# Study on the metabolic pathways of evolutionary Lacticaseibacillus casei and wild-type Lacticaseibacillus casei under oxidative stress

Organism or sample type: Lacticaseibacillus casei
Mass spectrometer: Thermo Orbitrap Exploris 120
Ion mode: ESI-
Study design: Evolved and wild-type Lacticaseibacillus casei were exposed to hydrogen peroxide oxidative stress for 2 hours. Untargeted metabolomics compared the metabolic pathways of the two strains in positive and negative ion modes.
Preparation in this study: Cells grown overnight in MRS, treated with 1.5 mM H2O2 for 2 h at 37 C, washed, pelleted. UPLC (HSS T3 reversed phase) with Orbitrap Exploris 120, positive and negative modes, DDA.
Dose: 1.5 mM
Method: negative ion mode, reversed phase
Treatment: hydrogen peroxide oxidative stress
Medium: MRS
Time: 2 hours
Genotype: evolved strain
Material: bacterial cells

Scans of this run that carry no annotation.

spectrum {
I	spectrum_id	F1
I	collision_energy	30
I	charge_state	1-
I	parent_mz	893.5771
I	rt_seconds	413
893.5762;999
819.5427;22
802.5275;21
801.5287;267
227.2016;26
171.0065;802
152.9959;341
116.9287;20
100.9335;21
96.9698;19
}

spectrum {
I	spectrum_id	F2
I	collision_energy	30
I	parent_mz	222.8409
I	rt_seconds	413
222.8409;999
199.8730;67
199.8512;622
129.0191;83
110.0998;36
110.0554;34
99.9257;426
}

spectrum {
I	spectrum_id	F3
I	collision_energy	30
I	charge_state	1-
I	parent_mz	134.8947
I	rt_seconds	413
134.8947;999
117.9182;6
}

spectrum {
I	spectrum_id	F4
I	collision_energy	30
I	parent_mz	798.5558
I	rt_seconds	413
281.2491;11
255.2334;15
117.9288;26
116.9286;999
114.9339;70
112.9858;25
100.9339;16
99.9259;28
}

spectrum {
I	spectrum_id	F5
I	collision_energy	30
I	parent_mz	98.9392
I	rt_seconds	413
98.9392;999
98.9069;8
97.9313;15
}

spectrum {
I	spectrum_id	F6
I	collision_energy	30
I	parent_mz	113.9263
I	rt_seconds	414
113.9263;999
97.9312;47
68.9958;17
46.0016;24
44.9982;44
}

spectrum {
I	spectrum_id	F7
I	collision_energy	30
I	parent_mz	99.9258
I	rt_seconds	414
99.9258;999
83.9309;47
44.0517;5
}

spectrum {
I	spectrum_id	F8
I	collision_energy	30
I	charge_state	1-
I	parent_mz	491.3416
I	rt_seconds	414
456.1309;33
434.2641;47
433.2631;999
202.8426;10
}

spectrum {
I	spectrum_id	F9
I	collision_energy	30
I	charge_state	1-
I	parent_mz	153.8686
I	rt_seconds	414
153.8687;999
91.9005;9
}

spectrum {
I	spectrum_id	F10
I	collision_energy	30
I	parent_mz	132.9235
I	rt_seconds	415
132.9234;376
116.9206;23
115.9208;999
100.9337;243
}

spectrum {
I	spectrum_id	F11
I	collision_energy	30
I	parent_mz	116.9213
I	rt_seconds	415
99.9258;999
}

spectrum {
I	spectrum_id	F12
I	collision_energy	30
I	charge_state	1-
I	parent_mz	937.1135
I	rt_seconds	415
868.5582;35
844.5421;21
226.9494;53
171.0069;64
152.9973;34
144.9234;306
116.9289;75
101.9342;24
100.9337;999
99.9260;32
}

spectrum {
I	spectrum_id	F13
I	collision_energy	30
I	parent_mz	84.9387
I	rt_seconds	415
84.9388;999
80.0695;47
}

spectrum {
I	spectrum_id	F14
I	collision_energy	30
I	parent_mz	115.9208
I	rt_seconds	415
115.9207;999
99.9259;35
}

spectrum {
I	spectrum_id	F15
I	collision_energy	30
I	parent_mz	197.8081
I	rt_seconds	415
197.8081;999
162.8393;788
160.8423;286
}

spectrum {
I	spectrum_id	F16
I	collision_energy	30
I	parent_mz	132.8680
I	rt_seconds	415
132.8680;289
116.9205;12
115.9208;999
100.9337;257
}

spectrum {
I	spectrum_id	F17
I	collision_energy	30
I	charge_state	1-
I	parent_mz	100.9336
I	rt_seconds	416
100.9336;999
99.9258;15
}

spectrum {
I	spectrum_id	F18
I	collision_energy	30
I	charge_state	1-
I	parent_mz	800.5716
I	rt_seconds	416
134.8949;11
118.9270;17
117.9288;63
116.9286;999
114.9343;10
99.9257;30
}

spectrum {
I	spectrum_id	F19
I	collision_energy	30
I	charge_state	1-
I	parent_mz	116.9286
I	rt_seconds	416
116.9286;999
99.9258;22
}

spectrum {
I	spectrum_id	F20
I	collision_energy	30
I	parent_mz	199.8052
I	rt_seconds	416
199.8051;999
164.8362;529
162.8393;591
140.0647;7
99.9258;122
97.9314;12
}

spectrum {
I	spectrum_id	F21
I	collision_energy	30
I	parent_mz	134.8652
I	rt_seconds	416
134.8669;999
117.9184;76
}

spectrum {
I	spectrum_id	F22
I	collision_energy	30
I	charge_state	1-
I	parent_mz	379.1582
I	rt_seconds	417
336.1700;302
318.1614;156
117.9287;497
116.9286;999
101.9335;158
100.9336;373
100.9260;131
99.9257;306
85.9389;138
84.9388;279
}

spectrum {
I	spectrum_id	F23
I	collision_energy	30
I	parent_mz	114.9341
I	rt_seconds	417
114.9341;999
99.9258;43
97.9314;20
71.0139;9
}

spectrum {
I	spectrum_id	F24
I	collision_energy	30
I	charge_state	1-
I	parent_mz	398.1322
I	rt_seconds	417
398.1325;999
362.1556;822
226.9507;42
148.9184;43
135.9024;238
119.9077;249
118.8998;847
103.9126;540
99.9257;235
83.9310;43
}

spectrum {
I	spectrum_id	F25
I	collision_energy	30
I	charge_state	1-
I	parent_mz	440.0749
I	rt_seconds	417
440.0745;589
405.1045;60
160.8422;999
}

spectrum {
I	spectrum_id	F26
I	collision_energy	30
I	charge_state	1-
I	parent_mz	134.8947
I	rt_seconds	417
134.9223;8
134.8947;999
134.8671;61
}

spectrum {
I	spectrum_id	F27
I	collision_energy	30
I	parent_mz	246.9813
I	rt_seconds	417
246.9813;999
202.8584;30
130.9926;523
94.8969;22
}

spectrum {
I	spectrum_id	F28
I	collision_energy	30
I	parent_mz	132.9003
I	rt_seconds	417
132.9005;259
116.9206;25
115.9208;999
100.9337;259
}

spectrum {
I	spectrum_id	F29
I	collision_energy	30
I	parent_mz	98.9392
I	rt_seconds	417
98.9391;999
98.9068;5
97.9314;15
}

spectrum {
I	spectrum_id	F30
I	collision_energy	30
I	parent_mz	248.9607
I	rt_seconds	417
233.8966;36
112.9857;999
84.1246;32
65.2619;38
53.1765;30
}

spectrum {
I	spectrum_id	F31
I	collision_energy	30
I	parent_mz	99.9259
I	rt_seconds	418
99.9259;999
83.9310;38
}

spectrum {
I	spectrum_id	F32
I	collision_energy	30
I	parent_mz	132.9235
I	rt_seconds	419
132.9234;340
116.9208;26
115.9208;999
100.9337;249
}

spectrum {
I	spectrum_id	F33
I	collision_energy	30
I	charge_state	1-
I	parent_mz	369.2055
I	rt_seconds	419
333.2266;348
235.1086;367
168.9898;999
128.5213;392
82.5757;350
70.4813;359
65.2209;345
57.8699;369
52.0847;367
51.5531;357
}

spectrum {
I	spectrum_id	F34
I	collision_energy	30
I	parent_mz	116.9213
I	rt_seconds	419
99.9258;999
}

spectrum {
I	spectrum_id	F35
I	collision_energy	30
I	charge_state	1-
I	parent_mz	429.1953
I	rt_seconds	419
429.2002;12
381.1745;14
355.1554;11
339.1660;15
172.9548;74
154.9447;33
116.9288;42
115.9207;14
101.9337;13
100.9337;999
}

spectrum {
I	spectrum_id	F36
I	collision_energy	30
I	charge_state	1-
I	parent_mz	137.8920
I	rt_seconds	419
137.8918;999
99.9897;7
93.0348;13
}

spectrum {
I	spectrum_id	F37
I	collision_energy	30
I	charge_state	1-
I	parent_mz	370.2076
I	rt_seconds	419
370.2021;999
237.7006;641
138.8416;507
79.6009;504
76.9470;550
52.8184;577
}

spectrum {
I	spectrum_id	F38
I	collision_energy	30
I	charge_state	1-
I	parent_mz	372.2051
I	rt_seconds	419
349.5992;751
215.7390;737
116.9285;999
112.1584;748
109.7887;732
100.9339;698
98.3941;678
}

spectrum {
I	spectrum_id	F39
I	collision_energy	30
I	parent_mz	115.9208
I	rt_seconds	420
115.9207;999
99.9258;36
}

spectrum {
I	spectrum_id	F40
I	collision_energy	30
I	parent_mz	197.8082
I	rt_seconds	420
197.8081;999
162.8393;850
160.8424;315
}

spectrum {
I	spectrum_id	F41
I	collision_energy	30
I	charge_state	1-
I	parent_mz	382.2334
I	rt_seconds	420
337.2286;15
336.2297;999
335.2289;204
334.2310;66
278.1513;111
277.1489;61
276.1523;14
116.9288;19
}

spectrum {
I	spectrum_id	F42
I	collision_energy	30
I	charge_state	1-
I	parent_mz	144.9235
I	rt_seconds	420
144.9238;11
116.9288;11
101.9339;25
100.9336;999
}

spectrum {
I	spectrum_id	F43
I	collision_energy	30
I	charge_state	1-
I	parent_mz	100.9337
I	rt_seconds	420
100.9336;999
99.9259;12
}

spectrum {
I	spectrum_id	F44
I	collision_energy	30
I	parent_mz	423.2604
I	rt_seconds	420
206.1651;15
205.1600;122
174.8637;15
89.0245;999
}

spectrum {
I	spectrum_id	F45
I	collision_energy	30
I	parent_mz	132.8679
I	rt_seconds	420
132.8680;310
116.9203;13
115.9208;999
100.9337;248
}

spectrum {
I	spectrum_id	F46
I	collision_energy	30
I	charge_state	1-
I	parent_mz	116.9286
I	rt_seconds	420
116.9287;999
99.9259;22
}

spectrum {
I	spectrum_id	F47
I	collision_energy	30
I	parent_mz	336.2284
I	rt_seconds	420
336.2297;999
279.1476;11
278.1507;584
277.1493;272
276.1527;23
116.9283;9
}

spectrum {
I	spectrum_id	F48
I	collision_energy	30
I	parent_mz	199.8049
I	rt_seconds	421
199.8052;999
164.8363;510
162.8393;529
99.9259;273
97.9316;29
82.9146;27
}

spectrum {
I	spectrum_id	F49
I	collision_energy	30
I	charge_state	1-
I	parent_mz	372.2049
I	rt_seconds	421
315.2440;999
253.7999;964
223.5425;997
158.9606;855
86.1334;972
}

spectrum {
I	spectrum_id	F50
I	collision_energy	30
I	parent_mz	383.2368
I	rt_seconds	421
348.7556;25
337.2283;999
336.2297;667
335.2274;157
334.2326;67
279.1498;105
278.1516;126
277.1499;100
116.9286;71
}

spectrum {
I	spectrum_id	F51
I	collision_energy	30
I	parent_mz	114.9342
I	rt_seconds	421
114.9341;999
99.9258;31
97.9313;21
71.0139;8
}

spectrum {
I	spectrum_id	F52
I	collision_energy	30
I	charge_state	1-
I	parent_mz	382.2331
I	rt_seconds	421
337.2288;999
336.2300;542
335.2292;186
334.2338;39
279.1490;129
278.1513;109
277.1509;56
226.9437;44
116.9286;82
71.9638;28
}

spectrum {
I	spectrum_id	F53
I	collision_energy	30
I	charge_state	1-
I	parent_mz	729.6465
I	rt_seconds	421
684.6417;51
683.6389;999
682.6351;208
439.3980;75
438.3968;76
427.3987;85
426.3956;83
384.3570;125
383.3533;152
255.2331;402
}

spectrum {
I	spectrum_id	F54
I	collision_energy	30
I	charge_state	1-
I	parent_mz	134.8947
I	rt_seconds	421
134.9219;8
134.8947;999
134.8668;75
}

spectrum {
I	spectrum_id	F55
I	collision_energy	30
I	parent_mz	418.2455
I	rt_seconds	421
305.0205;349
219.1731;308
209.0950;301
116.9286;380
84.0091;999
}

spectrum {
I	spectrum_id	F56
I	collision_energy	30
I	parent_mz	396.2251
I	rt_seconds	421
323.1489;286
320.8383;268
250.8354;250
177.1875;278
146.9235;534
116.9291;559
61.9884;999
}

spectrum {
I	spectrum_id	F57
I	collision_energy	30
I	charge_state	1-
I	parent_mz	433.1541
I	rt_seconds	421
417.2292;97
417.1440;999
416.1459;241
402.1182;157
378.0830;296
361.0809;398
360.0819;126
322.0191;201
321.0232;95
304.0119;162
}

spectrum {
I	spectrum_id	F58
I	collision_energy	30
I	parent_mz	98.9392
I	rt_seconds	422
98.9392;999
98.9069;7
97.9314;15
}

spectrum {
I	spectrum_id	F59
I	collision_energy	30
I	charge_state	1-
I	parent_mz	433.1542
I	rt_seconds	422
417.1439;999
416.1447;204
402.1201;111
378.0837;240
361.0812;328
360.0828;101
322.0193;198
321.0216;113
304.0100;142
116.9290;101
}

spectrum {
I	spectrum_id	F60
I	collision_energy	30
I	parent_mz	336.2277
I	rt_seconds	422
336.2296;999
279.1501;10
278.1507;526
277.1491;261
276.1528;22
116.9288;9
}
